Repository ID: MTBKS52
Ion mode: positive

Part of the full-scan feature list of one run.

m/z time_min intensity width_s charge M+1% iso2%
699.684 14.98 7.5e0 5 - - -
496.489 14.98 7.9e1 6 - - -
560.514 14.98 6.4e1 5 - - -
622.630 14.98 6.1e1 13 - - -
114.075 14.98 1.2e1 5 - - -
223.998 14.99 8.3e1 7 - - -
492.460 14.99 5.1e1 8 - - -
504.468 14.99 4.0e1 4 - - -
137.969 14.99 2.6e1 3 - - -
599.542 14.99 1.9e1 6 - - -
101.967 14.99 1.6e1 3 - - -
243.894 15.00 6.9e1 15 - - -
509.500 15.00 3.3e1 5 - - -
113.017 15.01 8.4e1 10 - - -
506.471 15.01 6.6e1 5 - - -
674.658 15.01 3.6e1 4 - - -
551.542 15.02 3.8e1 4 - - -
533.495 15.02 2.9e1 7 - - -
629.581 15.02 1.8e1 3 - - -
497.491 15.03 3.9e1 5 - - -
603.566 15.03 2.8e1 4 - - -
698.665 15.03 2.1e1 5 - - -
603.427 15.03 1.6e1 2 - - -
562.546 15.04 7.8e1 9 - - -
574.543 15.04 5.5e1 5 - - -
563.574 15.04 3.3e1 7 - - -
634.629 15.04 6.5e1 9 - - -
470.479 15.04 4.9e1 4 - - -
535.507 15.04 4.0e1 6 - - -
668.629 15.04 2.1e1 5 - - -
165.993 15.05 4.7e1 7 - - -
623.639 15.05 3.3e1 5 - - -
101.010 15.05 2.7e1 8 - - -
685.609 15.05 1.4e1 2 - - -
112.524 15.06 9.0e1 5 - - -
223.994 15.06 9.0e1 4 - - -
576.555 15.06 8.5e1 2 - - -
520.505 15.06 8.1e1 4 - - -
144.987 15.06 5.6e1 5 - - -
480.462 15.06 5.2e1 6 - - -
555.568 15.06 3.1e1 4 - - -
452.420 15.06 2.0e1 4 - - -
117.964 15.07 3.1e1 5 - - -
630.609 15.08 4.5e1 5 - - -
700.645 15.08 2.1e1 4 - - -
457.341 15.08 1.8e1 5 - - -
102.094 15.08 1.3e1 8 - - -
552.552 15.09 9.0e1 3 - - -
566.577 15.09 7.2e1 3 - - -
618.611 15.09 7.0e1 7 - - -
537.533 15.09 5.1e1 9 - - -
158.979 15.09 2.1e1 3 - - -
606.609 15.09 9.0e1 8 - - -
634.635 15.09 6.8e1 5 - - -
165.997 15.09 6.6e1 18 - - -
591.568 15.09 3.9e1 3 - - -
516.454 15.09 2.7e1 5 - - -
113.964 15.09 2.4e1 7 - - -
484.492 15.10 4.4e1 3 - - -
485.502 15.10 2.2e1 5 - - -
103.960 15.10 2.1e1 9 - - -
709.689 15.10 1.7e1 4 - - -
100.013 15.11 7.8e1 14 - - -
102.507 15.11 1.2e1 5 - - -
622.631 15.12 8.1e1 6 - - -
574.536 15.12 6.6e1 5 - - -
568.566 15.12 6.4e1 3 - - -
563.550 15.12 5.1e1 5 - - -
525.526 15.12 4.7e1 7 - - -
413.295 15.13 3.4e1 5 - - -
712.644 15.13 1.5e1 3 - - -
624.639 15.14 6.4e1 4 - - -
142.992 15.14 4.8e1 6 - - -
101.508 15.14 4.8e1 33 - - -
138.981 15.14 4.7e1 8 - - -
101.013 15.14 3.4e1 11 - - -
588.557 15.15 6.9e1 4 - - -
145.955 15.15 6.2e1 9 - - -
483.474 15.15 3.7e1 8 - - -
156.995 15.15 2.2e1 12 - - -
125.972 15.15 1.4e1 4 - - -
494.465 15.15 7.2e1 4 - - -
243.889 15.15 6.2e1 9 - - -
602.580 15.15 6.0e1 3 - - -
612.647 15.15 3.5e1 6 - - -
555.525 15.15 3.2e1 7 - - -
622.642 15.16 7.5e1 5 - - -
546.507 15.16 6.9e1 6 - - -
137.968 15.16 2.9e1 8 - - -
223.996 15.17 9.9e1 6 - - -
144.985 15.17 8.0e1 7 - - -
523.502 15.17 4.4e1 5 - - -
241.893 15.17 2.4e1 4 - - -
566.567 15.18 8.7e1 3 - - -
661.643 15.18 3.8e1 5 - - -
708.729 15.18 1.9e1 4 - - -
124.962 15.18 1.3e1 5 - - -
490.448 15.19 2.1e1 5 - - -
578.576 15.20 1.0e2 7 - - -
496.487 15.20 8.3e1 5 - - -
532.483 15.20 5.8e1 3 - - -
572.514 15.20 5.2e1 4 - - -
559.498 15.20 3.8e1 6 - - -
117.963 15.20 3.3e1 6 - - -
663.658 15.20 2.6e1 5 - - -
720.706 15.20 1.5e1 4 - - -
112.118 15.20 1.3e1 5 - - -
610.634 15.21 5.9e1 4 - - -
110.021 15.21 4.2e1 12 - - -
617.601 15.21 3.3e1 4 - - -
537.532 15.22 5.2e1 3 - - -
101.010 15.22 4.4e1 18 - - -
593.587 15.22 4.1e1 3 - - -
561.535 15.22 3.8e1 3 - - -
224.991 15.22 2.2e1 7 - - -
678.676 15.23 5.3e1 4 - - -
535.510 15.23 4.5e1 7 - - -
117.966 15.23 3.2e1 11 - - -
597.595 15.23 3.0e1 5 - - -
696.658 15.23 2.0e1 6 - - -
758.742 15.23 1.9e1 4 - - -
102.508 15.23 1.1e1 5 - - -
491.437 15.23 1.0e1 3 - - -
520.493 15.24 8.0e1 13 - - -
648.652 15.24 7.1e1 6 - - -
688.677 15.24 4.9e1 6 - - -
611.643 15.24 4.2e1 7 - - -
690.688 15.24 3.7e1 5 - - -
178.995 15.24 1.8e1 5 - - -
568.581 15.25 8.4e1 8 - - -
512.527 15.25 8.2e1 18 - - -
546.520 15.25 7.6e1 5 - - -
498.512 15.25 6.4e1 7 - - -
596.611 15.25 5.9e1 3 - - -
577.554 15.25 4.7e1 3 - - -
661.662 15.25 3.9e1 3 - - -
578.568 15.25 8.8e1 3 - - -
618.602 15.25 8.7e1 4 1 40 -
146.986 15.25 4.0e1 4 - - -
101.968 15.25 1.6e1 7 - - -
444.459 15.25 1.5e1 3 - - -
630.610 15.26 6.3e1 8 - - -
640.694 15.26 2.2e1 7 - - -
112.520 15.27 9.9e1 19 - - -
572.525 15.27 6.2e1 8 - - -
549.522 15.27 4.8e1 5 - - -
518.486 15.27 4.6e1 5 - - -
575.550 15.27 3.8e1 6 - - -
185.995 15.27 1.9e1 13 - - -
506.479 15.28 6.9e1 10 - - -
165.998 15.28 6.5e1 10 - - -
115.968 15.28 6.4e1 30 - - -
207.029 15.28 1.5e1 3 - - -
608.631 15.29 9.5e1 6 - - -
563.548 15.29 6.0e1 4 - - -
471.322 15.29 4.9e1 4 - - -
567.567 15.29 4.8e1 10 - - -
138.984 15.29 4.2e1 5 - - -
617.585 15.30 4.4e1 3 - - -
528.559 15.30 3.0e1 5 - - -
559.143 15.31 7.3e1 4 - - -
631.606 15.31 3.5e1 5 - - -
137.970 15.31 3.2e1 11 - - -
103.958 15.31 2.4e1 5 - - -
572.519 15.31 5.7e1 7 - - -
593.287 15.31 5.5e1 5 - - -
100.956 15.31 2.0e1 4 - - -
453.779 15.31 1.8e1 4 - - -
442.457 15.31 1.6e1 3 - - -
632.619 15.32 8.8e1 9 - - -
427.302 15.32 5.3e1 6 - - -
594.275 15.32 2.7e1 4 - - -
502.464 15.32 2.2e1 4 - - -
740.700 15.32 1.5e1 4 - - -
554.553 15.33 1.0e2 9 - - -
620.621 15.33 9.8e1 10 - - -
223.998 15.33 8.6e1 4 - - -
537.526 15.33 6.7e1 5 - - -
570.583 15.33 4.3e1 4 - - -
541.549 15.33 3.7e1 3 - - -
718.727 15.33 3.1e1 7 - - -
167.985 15.33 1.6e1 5 - - -
508.498 15.34 9.6e1 11 - - -
549.535 15.34 5.3e1 4 - - -
625.651 15.34 4.7e1 5 - - -
507.480 15.34 2.2e1 4 - - -
646.637 15.35 6.4e1 5 - - -
553.555 15.35 5.9e1 9 - - -
560.517 15.36 9.3e1 4 - - -
496.492 15.36 8.3e1 7 - - -
100.013 15.36 7.6e1 26 - - -
577.570 15.36 5.6e1 5 - - -
186.987 15.36 7.5e1 13 - - -
507.495 15.36 2.5e1 9 - - -
430.458 15.36 1.3e1 5 - - -
243.892 15.37 5.7e1 6 - - -
649.668 15.37 4.7e1 5 - - -
535.500 15.37 4.4e1 8 - - -
454.446 15.37 2.6e1 6 - - -
520.488 15.38 9.6e1 9 - - -
